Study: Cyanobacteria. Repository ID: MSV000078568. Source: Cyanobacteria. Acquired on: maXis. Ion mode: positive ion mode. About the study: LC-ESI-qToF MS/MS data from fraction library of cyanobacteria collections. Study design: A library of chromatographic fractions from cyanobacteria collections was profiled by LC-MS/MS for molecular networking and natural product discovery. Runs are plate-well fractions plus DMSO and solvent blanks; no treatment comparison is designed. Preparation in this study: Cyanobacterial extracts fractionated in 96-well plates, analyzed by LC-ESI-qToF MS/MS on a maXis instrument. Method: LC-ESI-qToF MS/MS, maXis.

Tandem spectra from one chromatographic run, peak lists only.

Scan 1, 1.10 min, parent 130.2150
90.9815/1.00  97.9880/0.69  98.9654/0.81  107.0091/0.76  108.9922/0.94  112.9492/0.52  113.9616/0.91  122.8894/0.81

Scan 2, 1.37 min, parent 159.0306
97.0588/0.06  97.9710/0.06  97.9931/0.89  98.0513/0.06  98.9903/0.15  99.9898/0.07  106.9970/1.00  107.1082/0.05  107.9988/0.06  108.9884/0.06  111.9456/0.05  116.0045/0.27  116.9709/0.05  116.9995/0.14  117.0232/0.06  117.9982/0.07  125.0076/0.07  136.9991/0.22  137.9976/0.13  138.9998/0.09  139.0575/0.09  143.0014/0.06  145.9769/0.06  146.0056/0.13  147.0029/0.14  147.8848/0.05  157.0360/0.06  157.0809/0.05

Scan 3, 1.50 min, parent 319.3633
50.0787/0.08  79.9747/0.06  104.0616/0.08  134.9565/0.07  142.9609/0.09  149.0922/0.05  150.0632/0.07  162.9721/1.00  163.9772/0.05  164.9697/0.09  180.9850/0.17  181.9348/0.08  182.9858/0.08  198.9897/0.05  234.8636/0.06  239.0846/0.06  240.9870/0.67  241.9859/0.05  242.9809/0.07  258.9949/0.06  280.2259/0.07

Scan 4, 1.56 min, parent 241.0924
99.0410/0.06  113.0981/0.06  116.9673/0.07  133.1016/0.11  134.9769/0.06  141.0876/0.07  147.9454/0.06  155.0798/0.06  161.0335/0.09  162.0958/0.07  162.9729/1.00  163.9752/0.14  164.9649/0.08  179.1118/0.08  180.9842/0.12  182.9402/0.06  182.9813/0.14  198.9338/0.06  212.0680/0.06

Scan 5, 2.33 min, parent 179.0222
71.9953/0.09  97.9933/0.15  100.0739/0.09  101.0016/1.00  101.0816/0.09  102.9991/0.13  106.0712/0.07  107.0016/0.08  108.9930/0.08  116.0056/0.09  119.0450/0.09  123.0116/0.07  132.0939/0.07  134.9551/0.05  137.0055/0.09  137.9961/0.12  138.9995/0.08  140.9936/0.14  141.9569/0.07  146.0044/0.12  147.0276/0.07  147.0952/0.09  162.9688/0.08  168.0195/0.08  176.9539/0.07

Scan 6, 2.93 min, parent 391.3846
97.0113/0.13  132.0494/0.15  153.0217/0.13  178.0712/0.14  180.1537/0.13  192.0914/0.15  220.1461/0.14  221.0830/0.15  287.0916/0.13  287.1214/0.23  303.1165/0.20  308.2011/0.19  313.1863/0.21  315.1548/0.20  317.1385/0.17  319.1869/0.14  327.1989/0.17  330.1678/0.13  333.1231/0.15  348.0963/0.14  358.2203/0.32  361.1584/0.17  373.1916/0.29  375.2047/0.15  376.2318/1.00  377.2291/0.21  389.1922/0.75  389.2440/0.15

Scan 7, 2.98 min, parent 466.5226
107.0870/0.10  109.0958/0.10  115.0505/0.11  133.0939/0.10  141.8891/0.10  145.0988/0.10  199.1451/0.13  202.1640/0.10  240.1676/0.10  249.0775/0.11  251.1482/0.11  263.1821/0.11  278.2095/0.12  285.1693/0.11  293.1624/0.10  301.1293/0.11  303.2041/0.14  305.1402/0.11  311.1982/0.12  401.1579/0.11  412.2819/1.00  413.2867/0.31  423.2983/0.12  430.2935/0.33  431.2935/0.18  448.2987/0.13  451.2867/0.12  464.1956/0.10

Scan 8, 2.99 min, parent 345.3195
121.0278/0.40  137.0904/0.47  151.1150/0.47  159.1142/0.62  165.0802/0.45  175.0781/0.42  177.0873/0.46  190.1217/0.43  200.0457/0.41  203.1053/0.43  207.0977/0.69  211.0712/0.39  223.0577/0.39  229.1043/0.41  241.0969/0.44  255.1229/0.43  258.1563/0.43  277.1442/0.47  283.1047/0.62  284.1367/0.56  292.2119/0.45  300.1255/0.41  302.1827/0.41  311.0935/0.50  327.1878/0.49  343.1517/1.00  343.1922/0.84  343.2184/0.68

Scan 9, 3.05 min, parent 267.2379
95.0476/0.56  97.1014/0.60  107.0397/0.86  116.0602/0.61  123.0413/0.58  126.0637/0.57  127.0980/0.58  132.0858/0.57  134.9823/0.61  136.0734/1.00  137.0974/0.56  149.0964/0.99  151.0343/0.60  152.0656/0.56  154.0794/0.55  171.0822/0.58  181.0199/0.62  185.0147/0.63  187.1135/0.65  192.0675/0.58  196.0889/0.56  220.0632/0.61  231.0933/0.58  240.2078/0.62  248.1232/0.92  251.1262/0.56  265.0888/0.70  265.1539/0.96

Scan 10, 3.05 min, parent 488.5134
125.0915/0.42  135.1125/0.69  141.0939/0.54  149.0915/0.41  151.0685/0.57  157.1025/0.47  173.0249/0.40  189.0504/0.49  190.0860/0.43  203.1052/0.41  263.1775/0.53  267.1208/0.73  283.1749/0.46  318.1235/0.54  356.3001/0.44  360.1944/0.55  367.1500/0.50  413.2659/0.81  414.2614/0.82  426.1128/0.47  433.2071/0.41  439.2582/0.44  451.6852/0.42  470.2867/0.48  485.2630/0.43  486.2454/0.42  486.2881/1.00  486.3438/0.63

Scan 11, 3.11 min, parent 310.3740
106.0643/0.18  107.0474/0.44  131.0852/0.33  135.0804/0.25  137.0930/0.16  152.1174/0.17  152.9449/0.23  154.1192/0.16  155.0842/0.17  159.1136/0.22  166.1241/0.18  167.1296/0.27  173.1317/0.31  177.1353/0.17  182.1524/0.30  189.1301/0.18  200.1221/0.18  201.1278/0.22  254.0933/0.19  255.1348/0.24  256.7264/0.18  270.1609/0.20  271.1037/0.20  290.1749/0.19  292.2245/1.00  293.2296/0.26  298.1231/0.24  308.1897/0.36

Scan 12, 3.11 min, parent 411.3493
83.0827/0.16  107.0502/0.17  122.9489/0.20  129.0733/0.19  138.0990/0.18  145.0379/0.20  149.0554/0.17  155.0718/0.17  164.1206/0.16  166.1150/0.18  185.0719/0.18  189.0261/0.17  193.0921/0.22  194.0990/0.19  197.1341/0.27  207.1106/0.19  209.1276/0.17  252.1432/0.19  264.0960/1.00  271.1824/0.17  279.1170/0.17  291.1113/0.18  299.1960/0.20  309.1356/0.18  321.1731/0.17  326.1239/0.17  345.1605/0.23  379.1646/0.20

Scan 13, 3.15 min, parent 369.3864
105.0667/0.41  109.9980/0.41  112.1117/0.42  128.0379/0.40  131.0842/0.50  138.0618/0.50  162.9706/0.46  165.0935/0.46  173.0988/0.39  186.0289/0.53  186.9338/0.40  191.1058/0.42  198.0670/0.48  222.1410/0.57  225.1734/0.40  227.0224/0.41  253.1939/0.43  257.1605/0.46  289.1404/0.70  291.1570/0.45  303.1538/0.41  303.2231/0.41  307.1543/0.41  309.2192/0.40  331.1926/1.00  347.1769/0.43  367.2119/0.41  367.2541/0.63

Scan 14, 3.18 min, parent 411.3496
105.0338/0.10  108.0489/0.09  142.0743/0.09  158.0494/0.10  195.1247/0.11  198.1003/0.09  213.1609/0.08  223.0698/0.08  223.1411/0.11  243.1127/0.15  251.1234/0.10  255.0932/0.09  264.0985/1.00  265.0996/0.35  290.1307/0.10  291.0703/0.09  292.2665/0.09  310.2797/0.12  317.2054/0.10  341.1187/0.15  346.0537/0.09  351.1398/0.09  352.2817/0.09  352.6889/0.09  353.1824/0.09  386.6653/0.09  392.2419/0.13  409.2237/0.10

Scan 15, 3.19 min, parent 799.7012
123.0746/0.04  194.0157/0.04  217.9932/0.04  243.1066/0.04  249.1439/0.04  264.0982/0.46  347.1688/0.04  383.2375/0.04  385.1955/0.04  405.2196/0.04  408.2077/0.04  411.1665/1.00  411.3211/0.05  412.1733/0.28  415.2124/0.05  417.1872/0.05  421.2190/0.05  423.2371/0.06  428.2149/0.04  462.2603/0.05  483.2206/0.05  487.4289/0.04  491.3037/0.04  493.2382/0.06  515.7200/0.05  518.2719/0.04  542.7397/0.05  797.4156/0.09

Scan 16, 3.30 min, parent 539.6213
105.0674/0.26  119.0442/0.18  121.0992/0.17  133.0982/0.16  147.1135/0.22  149.0944/0.18  158.1823/0.18  165.0255/0.21  175.1310/0.16  179.1086/0.18  184.1285/0.18  200.1045/0.22  210.0727/0.18  217.1143/0.19  229.1317/1.00  247.1417/0.53  247.1745/0.19  269.1025/0.17  303.1502/0.16  307.1685/0.19  326.1241/0.16  343.1472/0.19  351.2560/0.17  384.1618/0.16  507.3523/0.22  518.2681/0.19  523.3905/0.19  537.3578/0.27

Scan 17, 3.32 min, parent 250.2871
90.8620/0.47  95.0829/0.68  105.0678/0.53  121.9955/0.48  140.9196/0.64  149.0945/0.47  158.1573/0.61  162.9724/1.00  164.9683/0.51  172.1683/0.79  173.0884/0.59  175.0864/0.53  180.1336/0.68  181.0553/0.64  181.1260/0.58  182.9856/0.47  193.0832/0.61  200.0858/0.51  202.0750/0.51  205.1159/0.50  206.9511/0.52  209.1020/0.48  210.0959/0.62  215.1444/0.75  220.0699/0.49  238.2236/0.53  244.1103/0.56  248.1289/0.69

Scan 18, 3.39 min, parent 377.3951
151.0715/0.27  161.0938/0.29  164.0801/0.26  167.1041/0.25  195.1181/0.28  203.1457/0.26  205.1366/0.27  207.1385/0.26  227.1060/0.30  236.9569/0.29  257.1159/0.26  278.1741/0.26  281.1557/0.27  282.1174/0.35  291.1627/0.27  297.0537/0.35  299.2240/0.29  315.1908/0.26  322.0550/0.29  325.2292/0.27  332.1639/0.31  337.1911/0.26  341.1930/0.54  356.1829/0.26  369.1519/0.28  375.1764/0.54  375.2159/1.00  375.2516/0.69

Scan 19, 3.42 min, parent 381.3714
111.0386/0.16  121.0983/0.17  151.1033/0.17  171.0524/0.17  181.0554/0.17  215.1036/0.23  227.1032/0.26  231.9389/0.16  281.1790/0.17  286.0851/0.19  287.0688/0.16  297.1864/0.26  299.1965/0.20  304.0571/0.17  304.1161/0.19  305.1382/0.19  305.1691/0.25  305.2129/0.17  306.0677/0.18  308.1530/0.17  322.0504/0.36  323.1200/0.17  347.1437/0.17  349.1895/0.17  363.2514/0.17  378.2491/0.17  379.2065/0.33  379.2433/1.00

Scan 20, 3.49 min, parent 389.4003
147.1376/0.50  149.0257/0.56  156.1367/1.00  157.0955/0.48  166.0818/0.47  193.0858/0.54  218.1199/0.50  230.9666/0.50  232.9611/0.48  264.0667/0.59  266.2083/0.65  267.2164/0.92  271.2120/0.50  274.2155/0.49  308.9785/0.48  327.1886/0.82  330.6639/0.51  334.9984/0.48  340.2304/0.47  341.1412/0.53  342.2263/0.52  355.2039/0.51  357.2068/0.50  361.1666/0.47  370.0238/0.56  370.2069/0.77  387.2163/0.65  387.2356/0.73

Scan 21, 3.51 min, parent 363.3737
48.9138/0.32  95.0497/0.38  106.9122/0.35  123.0746/0.35  128.0646/0.34  169.0928/0.27  171.1328/0.30  179.0630/0.30  191.0917/0.59  193.0824/0.29  199.1126/0.33  203.1424/0.30  227.1750/0.30  245.1509/0.30  249.1314/0.32  255.1759/0.34  257.0962/0.32  278.1038/0.28  305.1718/0.31  323.1443/0.28  327.2331/0.42  329.2390/0.28  330.2475/0.37  333.2012/0.30  340.6632/0.33  343.2250/0.32  347.2542/0.28  361.2211/1.00

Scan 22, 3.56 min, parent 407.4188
135.0875/0.24  153.0959/0.23  167.1092/0.21  169.0077/0.20  175.1521/0.22  187.1025/0.20  203.1059/0.25  247.0538/0.20  255.0682/0.20  287.0922/0.20  317.1811/0.23  318.1777/0.20  321.2162/0.21  327.2463/0.21  329.1709/0.33  331.1809/0.23  333.6595/0.21  341.0531/0.21  355.1602/0.34  359.2109/0.21  363.2041/0.21  368.2275/0.30  372.2780/0.23  390.6673/0.22  392.2677/0.27  405.2244/0.67  405.2566/1.00  405.3509/0.21

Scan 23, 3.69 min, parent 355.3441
92.9452/0.39  121.0656/0.37  129.0713/0.45  133.0956/0.41  147.9621/0.38  153.0469/0.40  155.1118/0.39  163.1135/0.44  175.1366/0.39  180.9886/0.48  199.1048/0.39  204.0630/0.48  221.9604/0.42  227.0557/0.48  233.0891/0.45  245.1905/0.38  250.1488/0.40  251.1242/0.39  251.1652/0.41  263.0141/0.37  267.1057/0.39  273.1446/1.00  274.1599/0.48  297.1523/0.41  314.2929/0.38  318.1356/0.46  337.6629/0.46  352.3613/0.68

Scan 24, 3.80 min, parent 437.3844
131.0824/0.43  133.0628/0.39  133.1064/0.50  149.0926/0.39  189.1338/0.47  201.1603/0.41  203.0982/0.41  205.1096/0.42  225.0309/0.39  229.1211/0.50  243.1390/0.50  245.1350/0.44  273.1073/0.43  297.1634/0.46  300.9002/0.39  306.1105/0.44  313.1729/0.38  315.1232/0.39  356.1761/0.40  357.1520/0.42  358.8274/0.48  359.8609/0.47  361.1909/0.66  362.1975/0.45  387.1920/0.45  399.1865/0.39  435.2113/0.42  435.2664/1.00

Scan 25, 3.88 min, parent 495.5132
105.0714/0.16  151.0700/0.17  180.0298/0.16  184.0785/0.16  190.1235/0.25  208.1089/0.17  211.0963/0.16  219.1482/0.18  235.1007/1.00  253.1069/0.62  254.1109/0.15  255.1144/0.16  267.1263/0.95  269.1207/0.21  285.1340/0.84  286.1405/0.27  332.0970/0.15  334.1563/0.18  343.2196/0.15  357.1417/0.15  380.2122/0.15  381.2100/0.15  383.1996/0.14  417.2583/0.18  426.1827/0.14  462.2599/0.16  493.2948/0.28  493.3623/0.15

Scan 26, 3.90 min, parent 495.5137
97.0297/0.11  105.0101/0.12  119.0145/0.12  129.0605/0.15  144.0771/0.11  179.0053/0.11  181.1205/0.12  188.0492/0.12  192.1369/0.11  193.1284/0.12  223.0978/0.14  235.0989/1.00  236.1029/0.28  245.0918/0.11  253.1094/0.31  267.1256/0.70  268.1270/0.25  271.1167/0.16  285.1356/0.85  295.1776/0.14  297.1466/0.11  303.1549/0.24  334.1413/0.12  375.2289/0.14  394.8694/0.12  441.2159/0.12  467.2827/0.11  479.2692/0.11

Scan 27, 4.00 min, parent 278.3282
105.0673/0.48  116.9849/0.87  136.0823/0.52  161.0971/0.52  177.0226/0.52  190.0684/0.69  197.1507/0.52  199.0607/0.64  245.1510/0.47  261.2240/1.00

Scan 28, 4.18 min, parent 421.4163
161.1302/0.66  190.9394/0.79  195.1028/0.80  203.1102/0.67  230.1167/0.64  232.2619/0.74  253.1416/0.64  254.0193/0.64  271.0340/0.63  288.1338/0.81  306.0316/0.79  307.1011/0.74  307.1848/0.66  310.1354/0.83  313.2550/0.73  329.1666/0.71  331.2254/0.70  343.1317/0.64  345.1359/1.00  345.6610/0.81  352.2552/0.67  367.1958/0.66  383.2450/0.73  400.7041/0.81  408.2195/0.70  419.1898/0.67  419.2740/0.69  419.6847/0.67

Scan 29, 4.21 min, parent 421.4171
119.0843/0.33  121.0620/1.00  135.0816/0.33  153.1291/0.35  163.1090/0.35  166.0934/0.34  181.0620/0.33  197.1148/0.35  216.9096/0.36  230.0323/0.41  234.1064/0.45  263.0801/0.35  264.0786/0.34  267.0879/0.37  267.1358/0.36  271.1487/0.44  286.2118/0.43  309.9673/0.34  320.7160/0.42  324.1175/0.42  326.1663/0.36  343.9098/0.41  344.0795/0.41  345.1158/0.34  349.1623/0.38  372.1658/0.35  375.1776/0.38  419.2481/0.52

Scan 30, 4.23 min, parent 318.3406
101.0158/0.26  149.1031/0.30  155.0882/0.28  158.0586/0.24  161.0572/0.26  162.9747/0.88  171.0617/0.30  180.9892/0.27  185.1306/0.43  194.0955/0.24  203.1077/0.36  219.1075/0.29  233.0817/0.28  240.9846/1.00  255.2295/0.24  258.2776/0.23  273.1879/0.30  273.2173/0.31  274.1837/0.24  275.1250/0.24  275.1955/0.56  286.1747/0.33  291.2772/0.28  298.2327/0.24  316.1577/0.26  316.1970/0.34  316.2231/0.66  316.3199/0.27

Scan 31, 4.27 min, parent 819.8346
163.1069/0.07  222.2293/0.09  230.9331/0.08  247.0595/0.07  251.1738/0.07  267.1310/0.07  301.1680/0.07  343.1988/0.07  349.1707/0.08  373.2259/0.08  397.0848/0.07  418.0880/0.07  421.0241/0.08  421.2361/1.00  421.3140/0.08  422.2383/0.38  423.2440/0.11  436.2043/0.08  443.2351/0.08  504.8933/0.08  712.9580/0.07  728.1595/0.07  738.7056/0.09  751.8788/0.07  754.3635/0.07  798.4664/0.08  800.4130/0.07  817.4399/0.07

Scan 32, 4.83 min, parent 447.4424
131.0352/0.66  149.1030/0.61  153.0504/0.55  164.1145/0.68  172.8752/0.54  187.0796/0.62  228.9262/0.61  229.0436/0.57  242.9261/0.57  251.1418/0.76  291.1650/0.62  294.8993/0.62  317.1414/0.58  330.9311/0.78  345.6762/0.78  346.1388/0.66  356.2104/0.57  364.1787/0.55  366.1407/1.00  367.2229/0.72  367.8523/0.62  372.2159/0.63  387.2760/0.70  387.3504/0.57  395.2107/0.59  415.1278/0.63  445.2627/0.78  445.3168/0.64

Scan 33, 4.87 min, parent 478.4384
91.0526/0.71  96.0485/0.83  153.1022/0.75  154.0812/1.00  154.9618/0.76  168.0612/0.66  184.0681/0.69  224.1344/0.69  241.1121/0.88  256.8501/0.66  277.1386/0.80  280.2179/0.68  299.2747/0.93  304.1100/1.00  363.2452/0.90  388.6832/0.83  399.6657/0.68  404.7098/0.69  419.6771/0.83  432.2437/0.83  441.2927/0.71  445.2307/0.78  449.2411/0.71  459.7786/0.83  468.2526/0.76  475.1978/0.71  475.2787/0.76  476.3355/0.73

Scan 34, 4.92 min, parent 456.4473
93.0726/0.12  121.0512/0.08  128.0210/0.09  135.0402/0.10  136.0732/0.13  143.0215/0.09  163.1143/0.10  164.0672/0.22  171.0748/0.09  180.9070/0.09  183.0221/0.11  185.0111/0.09  201.0379/0.08  218.0584/0.24  293.0527/0.09  314.1199/0.10  333.6591/0.11  353.7175/0.08  376.9339/0.10  404.2418/0.09  406.2106/0.11  408.3127/0.08  423.1781/0.09  424.2257/1.00  425.2244/0.30  426.2220/0.64  427.2250/0.17  440.2819/0.08

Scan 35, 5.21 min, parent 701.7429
135.1141/0.10  211.1458/0.12  237.1609/0.10  264.1433/0.12  273.7929/0.12  274.1440/0.17  339.1930/0.13  353.2271/0.12  365.2084/0.22  367.2037/0.10  381.2039/0.24  382.2099/0.13  396.2261/1.00  397.2310/0.25  431.2604/0.11  437.2845/0.11  441.1879/0.10  454.7531/0.12  463.2965/0.11  541.3137/0.11  543.1902/0.10  592.9528/0.11  593.2435/0.11  604.3355/0.11  634.4030/0.12  639.0676/0.11  685.3940/0.11  699.3128/0.10

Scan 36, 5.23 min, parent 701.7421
128.0590/0.10  145.0654/0.12  215.1079/0.11  219.1012/0.10  226.9574/0.13  273.1418/0.17  313.0470/0.10  336.1746/0.09  339.2043/0.11  339.3452/0.10  359.1828/0.09  362.8881/0.11  365.2091/0.16  370.2112/0.22  381.2070/0.17  395.2061/0.09  396.2249/1.00  397.2302/0.28  423.9756/0.11  429.2075/0.12  502.3774/0.09  544.7953/0.09  547.3276/0.09  550.2570/0.15  569.1384/0.10  688.3693/0.10  698.3455/0.10  698.4178/0.10

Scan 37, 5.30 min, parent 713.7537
121.0618/0.69  137.0918/0.69  168.0866/0.65  187.1092/0.69  216.9182/0.65  231.1380/0.66  239.1751/0.60  299.1674/0.63  377.1918/0.65  386.1992/0.82  392.3000/0.62  472.1177/0.62  479.3484/0.74  481.2410/0.65  505.2761/1.00  507.1206/0.66  511.8276/0.63  531.2857/0.66  559.3401/0.65  567.1038/0.92  593.3591/0.62  597.7830/0.71  628.8112/0.66  655.7593/0.62  679.3566/0.66  689.7587/0.86  693.4584/0.62  711.3715/0.85

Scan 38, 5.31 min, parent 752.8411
107.9671/0.88  162.1294/0.78  170.1049/0.69  205.1200/0.93  223.1609/0.95  226.9523/0.68  301.2119/0.80  321.2576/0.69  325.0959/0.68  338.2525/0.73  347.1793/0.90  372.2191/0.88  389.2633/0.69  417.1974/0.81  429.2652/0.95  471.5126/0.80  499.1402/0.81  554.0724/0.71  556.8628/0.78  560.3807/0.90  597.2527/0.80  600.2034/0.98  689.3406/0.73  690.2918/1.00  693.1702/0.75  705.2933/0.78  724.7620/0.75  751.3306/0.71

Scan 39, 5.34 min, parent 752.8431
100.0220/0.89  153.0894/0.82  162.0127/0.89  195.0608/0.91  195.1358/0.89  226.9548/1.00  276.1780/0.82  295.1252/0.73  311.9212/0.73  319.2383/0.71  325.1459/0.73  333.1638/0.98  363.1911/0.95  401.2614/0.82  414.2313/0.79  468.1953/0.75  494.7881/0.71  506.3990/0.71  536.1627/0.70  582.8005/0.70  623.3935/0.82  632.3434/0.93  699.4180/0.70  719.3983/0.89  722.4329/0.70  724.8470/0.88  744.9620/0.84  749.4216/0.77

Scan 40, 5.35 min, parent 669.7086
131.0850/0.74  133.0976/0.72  211.1166/0.75  214.9211/0.71  231.1440/0.93  306.1392/0.72  323.0004/0.67  345.2169/0.74  346.1307/0.67  352.2436/0.67  390.1942/0.71  401.1620/0.80  430.4656/0.74  501.2361/0.85  513.8102/0.77  518.1856/0.82  526.0561/0.67  582.2822/0.90  591.1942/0.74  593.7855/0.90  597.3184/0.77  599.2676/0.71  599.5161/0.71  600.8615/0.69  638.3223/0.85  655.3006/0.69  667.4001/1.00  668.1536/0.98

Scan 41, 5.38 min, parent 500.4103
97.0378/1.00  133.1000/0.81  172.1094/0.79  179.1420/0.71  220.9343/0.82  223.1285/0.90  232.9357/0.94  235.1305/0.69  242.1140/0.69  268.1109/0.77  270.1078/0.82  279.0231/0.71  290.2556/0.89  294.0854/0.79  302.1143/0.94  331.2242/0.73  331.8510/0.69  377.0570/0.87  386.1997/0.82  413.1475/0.73  414.2483/0.69  429.2162/0.73  433.8500/0.71  439.1672/0.84  457.9922/0.77  461.7045/0.74  497.3170/0.79  498.7185/0.87

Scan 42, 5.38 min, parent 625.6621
145.0991/0.68  171.1188/0.83  173.0923/0.68  192.9078/0.64  197.1511/0.73  206.1104/0.68  210.1444/0.75  213.1253/0.71  218.9689/0.83  222.1012/0.83  285.1860/0.93  295.1305/0.73  307.2164/0.85  347.1638/0.69  357.1467/0.69  362.1346/1.00  367.7873/0.66  375.2239/0.73  413.6734/0.73  442.2752/0.66  494.3200/0.75  507.0495/0.75  508.7087/0.78  548.3222/0.71  560.3060/0.69  563.7780/0.83  578.3427/0.90  607.3721/0.76

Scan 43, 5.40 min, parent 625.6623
109.1054/0.63  141.0564/0.66  165.0923/0.53  182.1079/0.53  193.0876/0.53  196.0798/0.50  197.1037/0.51  199.0866/0.52  201.1640/0.49  202.0399/0.56  210.0976/0.56  210.1553/0.52  220.9285/1.00  285.1492/0.51  286.1985/0.48  343.1860/0.49  353.3058/0.51  361.2115/0.52  415.2049/0.50  424.8987/0.74  451.2592/0.49  475.2844/0.59  498.0036/0.58  513.2642/0.49  563.3391/0.63  565.2582/0.49  586.2032/0.51  623.3657/0.50

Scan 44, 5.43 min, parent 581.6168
109.0973/0.86  129.0679/0.75  137.0899/0.84  145.0922/0.80  156.0737/0.76  179.1051/0.82  181.1160/0.86  199.0925/0.78  243.1014/1.00  249.1814/0.80  263.1907/1.00  269.1837/0.90  303.1534/0.78  305.0932/0.78  312.1791/0.98  328.2367/0.75  350.9986/0.78  371.2114/0.82  380.6831/1.00  408.8199/0.86  449.3091/0.73  501.0375/0.80  504.9513/0.78  516.3546/0.92  534.3097/0.88  578.3297/0.76  579.3062/0.78  579.3906/0.86

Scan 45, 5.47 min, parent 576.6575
113.0968/0.32  121.0622/0.34  147.0764/0.32  150.1913/0.31  184.1088/0.33  215.0881/0.34  233.1882/0.31  236.1157/0.35  251.1232/0.44  302.1114/0.38  303.2296/0.36  306.1298/0.33  321.2515/0.32  334.0992/0.34  342.2188/0.42  346.8245/0.36  390.8640/0.46  400.7290/0.38  423.1375/0.34  455.2250/0.35  472.3311/0.34  509.3832/0.42  509.8863/0.36  521.9857/0.35  559.3889/1.00  561.3438/0.34  572.1444/0.34  573.3206/0.51

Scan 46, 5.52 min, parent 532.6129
96.0448/0.39  112.0476/0.32  133.0882/0.55  144.0922/0.38  147.0838/0.27  158.0939/0.36  165.0911/0.34  172.1099/0.32  199.0927/0.34  207.1378/0.33  233.1909/0.32  235.1281/0.34  287.1440/0.40  293.0975/0.31  295.1964/0.32  313.1469/0.29  322.3119/0.29  327.2427/0.39  346.2248/0.27  376.7723/0.40  376.8534/0.44  396.1537/0.33  398.6886/0.38  403.2453/0.46  412.2028/0.29  461.1459/0.27  515.3535/1.00  520.3417/0.31

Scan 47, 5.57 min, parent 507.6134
98.9010/0.49  118.0595/0.45  158.0585/0.75  175.1348/0.47  177.1290/0.58  184.1175/1.00  186.1241/0.47  190.1211/0.46  193.1373/0.60  207.1430/0.67  215.1517/0.64  216.1553/0.53  218.1394/0.55  229.1289/0.54  231.1504/0.46  235.1391/0.55  247.1432/0.77  281.1412/0.47  283.2739/0.67  289.2531/0.58  319.0649/0.49  408.2110/0.46  431.3338/0.49  433.2121/0.50  489.3717/0.65  490.4092/0.50  491.3385/0.49  505.7466/0.59

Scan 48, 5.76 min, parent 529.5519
135.0517/0.03  149.1394/0.04  173.0872/0.03  229.1942/0.04  312.9068/0.05  335.1689/0.03  347.1205/0.03  349.1700/0.04  349.2455/0.03  355.1858/0.04  357.6841/0.04  377.2737/0.03  388.2767/0.08  429.0887/0.03  432.2708/1.00  433.2731/0.17  434.2806/0.04  451.2212/0.05  455.5259/0.03  468.1320/0.03  470.2137/0.03  478.0039/0.03  483.5406/0.04  485.3188/0.04  493.2723/0.03  518.3270/0.03  526.2579/0.03  527.3452/0.06

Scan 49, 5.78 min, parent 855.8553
123.1199/0.70  273.1445/0.67  304.0992/0.64  313.2691/0.75  381.2298/0.66  415.0099/0.70  455.9588/0.70  497.3240/0.66  517.3168/0.84  520.3127/0.64  523.3537/0.64  565.2719/0.69  572.3049/0.92  583.4886/0.69  614.3851/0.72  637.7952/0.80  674.3304/0.64  690.7944/0.64  697.4681/0.64  701.3835/0.64  723.4079/0.66  728.5120/0.88  729.2050/0.69  767.2540/0.70  770.8961/0.77  792.3751/0.73  852.5035/0.64  853.5876/1.00

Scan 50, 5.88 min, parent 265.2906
111.0430/0.61  135.0496/0.64  142.1211/0.47  146.1271/0.51  155.1057/0.53  156.0314/0.77  166.9591/0.62  167.0800/0.55  169.0871/0.45  180.9473/0.58  181.9847/0.50  182.9927/0.72  183.9603/0.45  191.0664/0.50  203.1448/0.47  204.0249/0.42  206.9343/0.41  206.9572/0.41  225.2174/0.60  228.1204/0.43  228.1444/0.43  233.1913/0.44  236.0656/0.44  245.2238/0.41  247.1345/0.65  256.0824/0.50  261.1384/0.43  263.1244/1.00

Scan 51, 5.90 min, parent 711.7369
108.0606/0.07  220.0944/0.09  234.1679/0.07  261.1031/0.06  261.1320/0.06  265.1248/0.06  265.1734/0.08  274.1526/0.12  288.1568/0.06  298.2091/0.06  367.2198/0.07  384.9465/0.07  390.8761/0.06  410.2416/0.06  490.2534/0.10  519.3135/0.10  573.1257/0.06  576.3600/0.06  598.3481/1.00  599.3514/0.32  600.0107/0.06  600.3629/0.19  601.3727/0.06  611.3862/0.08  633.8283/0.06  661.6093/0.06  669.4737/0.06  670.1586/0.06
